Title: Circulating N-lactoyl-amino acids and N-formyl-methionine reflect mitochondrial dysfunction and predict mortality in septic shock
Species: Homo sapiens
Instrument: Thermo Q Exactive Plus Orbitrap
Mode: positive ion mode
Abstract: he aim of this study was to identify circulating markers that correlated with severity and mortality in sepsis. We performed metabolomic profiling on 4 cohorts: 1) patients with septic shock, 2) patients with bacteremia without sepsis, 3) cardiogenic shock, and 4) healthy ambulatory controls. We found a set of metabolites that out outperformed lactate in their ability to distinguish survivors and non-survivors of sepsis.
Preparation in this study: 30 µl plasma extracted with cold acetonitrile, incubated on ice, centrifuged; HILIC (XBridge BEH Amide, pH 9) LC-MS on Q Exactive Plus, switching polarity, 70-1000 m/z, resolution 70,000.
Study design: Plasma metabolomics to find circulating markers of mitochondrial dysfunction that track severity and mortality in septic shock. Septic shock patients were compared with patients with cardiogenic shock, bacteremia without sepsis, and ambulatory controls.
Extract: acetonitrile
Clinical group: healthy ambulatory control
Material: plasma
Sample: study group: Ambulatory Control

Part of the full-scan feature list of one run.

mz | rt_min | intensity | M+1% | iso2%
185.165 | 15.00 | 3.9e4 | - | -
74.096 | 15.02 | 3.4e5 | - | -
177.139 | 15.02 | 1.7e5 | 12 | -
120.081 | 15.05 | 2.1e5 | - | -
137.107 | 15.07 | 2.4e5 | 8 | -
190.957 | 15.07 | 2.8e4 | - | -
265.116 | 15.11 | 4.8e4 | - | -
136.112 | 15.13 | 3.3e4 | - | -
518.900 | 15.16 | 4.1e4 | 30 | 21
513.945 | 15.16 | 3.8e4 | - | -
338.884 | 15.16 | 2.7e4 | - | -
705.582 | 15.20 | 2.7e4 | 42 | -
700.626 | 15.24 | 7.3e4 | 49 | 13
144.982 | 15.27 | 1.6e5 | - | -
146.980 | 15.29 | 7.2e4 | - | -
346.946 | 15.31 | 3.2e4 | - | -
432.238 | 15.33 | 2.4e4 | - | -
96.922 | 15.35 | 2.6e4 | - | -
786.600 | 15.38 | 6.0e4 | 39 | 15
415.211 | 15.38 | 3.0e4 | 33 | -
187.126 | 15.38 | 2.7e4 | - | -
806.568 | 15.38 | 2.4e4 | 56 | -
122.081 | 15.40 | 5.3e5 | - | -
782.569 | 15.40 | 7.3e4 | 48 | -
165.139 | 15.40 | 3.1e4 | - | -
100.112 | 15.42 | 4.5e5 | - | -
83.060 | 15.42 | 3.0e5 | - | -
758.569 | 15.42 | 1.2e5 | 53 | -
80.948 | 15.42 | 5.1e4 | - | -
784.584 | 15.42 | 4.6e4 | - | -
810.599 | 15.42 | 3.6e4 | 44 | -
138.077 | 15.42 | 3.6e4 | - | -
244.933 | 15.42 | 2.7e4 | - | -
808.583 | 15.42 | 2.4e4 | 66 | -
